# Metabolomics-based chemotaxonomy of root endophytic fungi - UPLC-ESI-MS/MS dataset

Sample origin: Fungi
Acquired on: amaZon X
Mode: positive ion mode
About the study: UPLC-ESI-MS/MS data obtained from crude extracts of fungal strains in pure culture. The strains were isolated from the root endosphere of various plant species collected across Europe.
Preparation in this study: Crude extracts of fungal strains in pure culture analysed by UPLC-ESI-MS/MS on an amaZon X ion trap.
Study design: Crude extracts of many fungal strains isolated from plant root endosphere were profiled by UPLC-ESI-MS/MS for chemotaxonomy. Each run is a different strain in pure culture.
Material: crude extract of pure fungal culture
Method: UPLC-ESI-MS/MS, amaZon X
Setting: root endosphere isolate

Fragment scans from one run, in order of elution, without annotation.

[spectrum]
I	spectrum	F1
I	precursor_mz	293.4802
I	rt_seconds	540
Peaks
105.104 (4)
109.100 (28)
121.090 (5)
131.087 (4)
133.076 (6)
137.082 (86)
147.082 (7)
149.106 (5)
154.993 (5)
159.022 (6)
161.164 (6)
163.126 (12)
165.097 (48)
166.014 (5)
169.072 (7)
173.038 (10)
179.078 (5)
183.123 (5)
191.096 (6)
193.042 (3)
215.139 (5)
229.154 (8)
239.089 (10)
239.228 (3)
257.150 (31)
275.141 (100)
276.092 (17)
276.218 (5)

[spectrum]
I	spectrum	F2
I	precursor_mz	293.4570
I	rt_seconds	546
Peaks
107.133 (5)
109.116 (28)
110.135 (3)
121.107 (5)
133.076 (5)
137.068 (90)
138.024 (8)
145.126 (5)
147.096 (7)
155.099 (7)
159.136 (4)
161.074 (4)
163.134 (10)
165.112 (54)
166.144 (5)
169.102 (7)
173.088 (9)
187.094 (5)
189.094 (3)
191.098 (10)
201.142 (4)
205.073 (3)
215.151 (8)
229.124 (8)
239.127 (17)
257.150 (22)
275.174 (100)
276.156 (19)

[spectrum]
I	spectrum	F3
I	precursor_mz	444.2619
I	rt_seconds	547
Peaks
317.170 (6)
323.223 (7)
327.206 (7)
330.223 (22)
331.231 (14)
335.166 (12)
338.318 (6)
365.922 (5)
366.306 (14)
368.272 (5)
380.262 (18)
381.249 (8)
382.294 (11)
384.302 (65)
385.279 (18)
386.246 (6)
394.296 (13)
396.259 (14)
398.306 (99)
399.287 (24)
407.252 (7)
408.297 (8)
409.256 (6)
424.314 (33)
425.235 (73)
426.249 (100)
427.265 (23)
428.294 (8)

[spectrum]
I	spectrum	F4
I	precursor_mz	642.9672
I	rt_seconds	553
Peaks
315.141 (21)
331.159 (4)
333.171 (100)
334.151 (19)
625.293 (5)
626.140 (4)

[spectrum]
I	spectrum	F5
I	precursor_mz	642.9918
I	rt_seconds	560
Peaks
315.150 (18)
317.213 (4)
333.156 (100)
334.153 (20)
349.220 (8)
623.287 (4)
625.375 (3)
626.225 (3)

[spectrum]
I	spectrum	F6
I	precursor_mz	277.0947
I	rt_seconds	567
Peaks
107.129 (10)
109.102 (23)
121.138 (15)
135.081 (21)
137.055 (43)
145.097 (15)
147.089 (12)
149.112 (16)
161.109 (21)
163.100 (14)
165.108 (28)
167.116 (20)
171.049 (13)
175.137 (16)
177.113 (14)
179.102 (9)
185.078 (14)
189.005 (9)
193.055 (9)
195.116 (12)
199.129 (10)
207.072 (24)
215.005 (10)
217.188 (31)
221.138 (10)
231.077 (20)
241.178 (100)
259.187 (69)

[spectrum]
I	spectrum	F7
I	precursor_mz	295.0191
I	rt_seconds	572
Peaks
109.102 (4)
137.037 (19)
165.107 (8)
167.123 (15)
217.139 (3)
231.208 (4)
241.183 (12)
259.154 (6)
275.141 (3)
277.183 (100)
278.146 (6)

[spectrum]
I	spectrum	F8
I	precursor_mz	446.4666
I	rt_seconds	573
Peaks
368.313 (5)
382.353 (6)
397.328 (6)
400.250 (5)
410.257 (4)
427.241 (17)
428.336 (100)
429.322 (29)
430.287 (3)

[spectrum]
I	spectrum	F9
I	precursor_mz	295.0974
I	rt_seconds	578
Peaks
109.102 (9)
131.109 (3)
137.052 (21)
147.084 (5)
149.140 (3)
159.167 (4)
161.058 (4)
165.099 (12)
167.098 (18)
171.108 (4)
173.092 (3)
175.097 (8)
177.095 (5)
191.064 (3)
193.118 (3)
231.162 (4)
239.129 (6)
241.132 (10)
247.195 (4)
257.163 (10)
259.143 (13)
275.158 (65)
276.169 (14)
277.161 (100)
278.163 (6)

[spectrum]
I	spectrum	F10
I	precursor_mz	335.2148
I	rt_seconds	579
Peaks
315.185 (28)
316.143 (7)
317.175 (100)
318.155 (18)

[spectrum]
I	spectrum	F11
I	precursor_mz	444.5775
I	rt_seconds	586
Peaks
338.332 (14)
366.345 (13)
380.319 (20)
381.365 (5)
384.295 (64)
385.306 (18)
398.326 (100)
399.283 (24)
400.261 (4)
426.305 (42)
427.312 (8)

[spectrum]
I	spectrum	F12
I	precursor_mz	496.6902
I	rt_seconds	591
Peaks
236.115 (11)
371.178 (3)
478.363 (100)
479.323 (38)
480.264 (7)

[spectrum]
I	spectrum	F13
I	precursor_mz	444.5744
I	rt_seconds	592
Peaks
333.268 (4)
338.313 (12)
366.244 (5)
380.264 (18)
381.304 (9)
382.237 (4)
384.279 (45)
385.297 (9)
398.317 (100)
399.234 (18)
400.297 (4)
407.313 (4)
408.316 (3)
409.277 (3)
425.182 (7)
426.309 (39)
427.244 (11)
428.337 (14)

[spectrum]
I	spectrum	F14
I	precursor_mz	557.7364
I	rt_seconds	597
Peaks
179.072 (15)
276.035 (13)
279.217 (13)
285.012 (10)
380.272 (14)
383.395 (12)
389.212 (13)
426.306 (10)
452.380 (11)
473.408 (14)
480.311 (20)
487.319 (10)
494.202 (10)
494.451 (19)
496.288 (13)
498.383 (68)
499.298 (20)
512.382 (43)
513.381 (21)
520.205 (20)
521.394 (43)
522.430 (12)
523.302 (16)
538.273 (54)
539.396 (47)
540.304 (100)
541.290 (54)
548.752 (17)

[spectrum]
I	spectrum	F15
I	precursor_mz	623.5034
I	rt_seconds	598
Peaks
263.005 (9)
299.175 (7)
313.009 (3)
315.145 (4)
349.133 (57)
419.170 (31)
423.186 (9)
469.160 (28)
477.251 (3)
495.235 (4)
551.173 (3)
552.236 (4)
569.207 (9)
603.360 (5)
604.291 (7)
605.247 (6)
606.301 (7)
612.766 (3)
621.346 (100)

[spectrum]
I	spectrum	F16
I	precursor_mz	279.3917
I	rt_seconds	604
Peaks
107.103 (14)
119.120 (10)
121.131 (12)
123.095 (19)
131.066 (18)
133.089 (11)
135.025 (18)
145.083 (12)
147.095 (18)
149.093 (22)
151.084 (17)
153.045 (17)
161.157 (13)
163.137 (17)
165.154 (10)
167.072 (16)
173.109 (21)
177.079 (16)
179.148 (13)
181.057 (15)
187.093 (13)
195.078 (19)
209.113 (29)
219.179 (23)
243.193 (100)
244.173 (13)
261.163 (92)
262.277 (15)

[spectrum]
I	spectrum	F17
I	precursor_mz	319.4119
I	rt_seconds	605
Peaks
137.115 (5)
219.990 (3)
221.085 (11)
231.116 (3)
232.053 (9)
265.210 (17)
271.178 (6)
276.084 (14)
290.116 (19)
291.147 (6)
299.272 (20)
300.263 (20)
300.842 (10)
301.230 (100)
302.089 (14)
307.116 (14)

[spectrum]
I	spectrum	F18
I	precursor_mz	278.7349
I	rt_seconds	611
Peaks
105.067 (16)
107.141 (19)
119.085 (22)
121.128 (22)
133.094 (20)
135.107 (37)
145.086 (13)
147.120 (18)
149.128 (55)
159.104 (11)
161.094 (48)
163.130 (41)
173.122 (16)
175.130 (37)
177.143 (14)
179.155 (12)
185.086 (23)
189.094 (15)
199.102 (14)
207.125 (18)
217.169 (18)
221.086 (32)
231.144 (41)
235.125 (21)
241.157 (62)
243.188 (17)
259.190 (100)
260.127 (16)

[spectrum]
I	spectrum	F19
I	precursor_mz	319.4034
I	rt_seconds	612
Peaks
109.146 (15)
121.042 (12)
132.112 (25)
133.987 (9)
144.991 (17)
174.979 (10)
189.075 (29)
196.991 (14)
219.138 (16)
229.022 (19)
231.047 (13)
239.304 (18)
257.303 (12)
259.192 (13)
261.217 (14)
271.275 (22)
272.175 (19)
276.066 (21)
282.192 (47)
287.272 (10)
293.044 (41)
296.303 (10)
299.160 (44)
300.206 (34)
301.154 (100)
302.309 (12)
305.178 (23)
317.324 (37)

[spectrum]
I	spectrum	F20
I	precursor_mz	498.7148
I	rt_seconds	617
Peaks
236.129 (11)
480.338 (100)
481.301 (36)
482.359 (5)

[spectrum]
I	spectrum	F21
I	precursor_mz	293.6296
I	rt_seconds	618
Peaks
107.084 (6)
109.081 (26)
117.079 (6)
121.073 (5)
137.020 (94)
137.998 (9)
147.086 (8)
149.098 (7)
154.968 (9)
159.117 (13)
163.096 (20)
164.094 (4)
165.106 (70)
166.198 (5)
168.971 (5)
173.050 (9)
179.139 (8)
183.142 (6)
187.140 (6)
197.172 (4)
201.048 (6)
215.124 (15)
239.112 (30)
257.115 (28)
258.093 (5)
275.140 (100)
276.141 (28)
277.180 (10)

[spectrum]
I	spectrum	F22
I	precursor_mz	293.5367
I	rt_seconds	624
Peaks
105.080 (5)
107.096 (6)
109.105 (17)
119.114 (9)
121.053 (8)
131.077 (5)
137.060 (86)
147.090 (8)
151.092 (7)
155.027 (7)
157.126 (5)
163.160 (5)
165.105 (61)
166.169 (6)
169.068 (5)
172.957 (8)
177.039 (5)
183.082 (10)
187.106 (7)
191.061 (5)
193.035 (6)
215.136 (11)
229.100 (6)
239.116 (14)
257.187 (17)
275.187 (100)
276.129 (12)
277.246 (6)

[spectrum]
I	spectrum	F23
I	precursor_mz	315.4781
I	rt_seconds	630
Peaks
135.053 (49)
145.079 (43)
148.896 (15)
165.022 (22)
211.147 (50)
240.147 (100)
270.803 (62)
271.163 (8)
274.018 (4)
274.897 (21)
279.117 (13)
281.178 (41)
293.053 (45)
298.022 (65)

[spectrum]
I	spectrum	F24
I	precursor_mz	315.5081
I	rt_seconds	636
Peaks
145.084 (22)
201.023 (21)
243.118 (15)
250.232 (8)
250.928 (10)
252.178 (11)
255.222 (37)
264.963 (10)
268.247 (17)
270.196 (12)
271.147 (15)
272.842 (14)
278.159 (17)
278.303 (12)
282.053 (13)
284.344 (15)
286.185 (32)
287.147 (12)
290.951 (13)
295.123 (37)
296.124 (100)
296.268 (24)
297.202 (57)
298.223 (31)
300.990 (11)
304.740 (8)
305.057 (11)

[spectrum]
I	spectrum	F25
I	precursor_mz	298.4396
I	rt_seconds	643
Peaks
125.080 (20)
129.835 (15)
158.865 (7)
165.114 (9)
168.084 (6)
198.897 (15)
211.082 (28)
215.178 (20)
218.209 (23)
223.052 (6)
227.053 (30)
279.090 (100)
279.837 (34)
280.114 (5)

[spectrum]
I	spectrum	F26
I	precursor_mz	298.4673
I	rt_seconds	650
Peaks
163.100 (8)
243.134 (7)
261.239 (10)
277.193 (30)
278.179 (30)
279.173 (100)
280.161 (21)

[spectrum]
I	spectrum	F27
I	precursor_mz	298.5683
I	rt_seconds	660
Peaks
122.075 (3)
165.116 (41)
182.949 (100)
183.176 (37)
184.096 (76)
258.084 (23)
260.176 (5)
261.116 (14)
278.209 (24)
279.176 (96)
279.270 (23)
280.128 (11)
282.272 (21)

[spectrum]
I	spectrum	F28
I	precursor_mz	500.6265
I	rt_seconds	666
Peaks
236.090 (8)
359.173 (6)
481.380 (5)
482.333 (100)
483.346 (38)
484.306 (10)
485.264 (18)

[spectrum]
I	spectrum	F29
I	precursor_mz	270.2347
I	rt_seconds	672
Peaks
101.022 (7)
102.097 (49)
107.082 (5)
111.053 (8)
120.990 (7)
124.115 (5)
142.116 (10)
149.022 (7)
158.161 (100)
169.053 (7)
182.928 (13)
213.053 (29)
214.178 (23)
215.053 (16)
223.085 (10)
228.115 (6)
233.178 (13)
244.929 (9)
251.181 (6)
254.178 (10)
259.992 (23)

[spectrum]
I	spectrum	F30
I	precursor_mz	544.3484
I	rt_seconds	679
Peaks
173.093 (4)
175.091 (12)
199.112 (4)
215.075 (3)
251.119 (3)
267.188 (4)
269.134 (6)
309.205 (3)
377.290 (100)
378.277 (24)
393.313 (21)
394.305 (7)
411.250 (15)
412.293 (3)
526.300 (5)
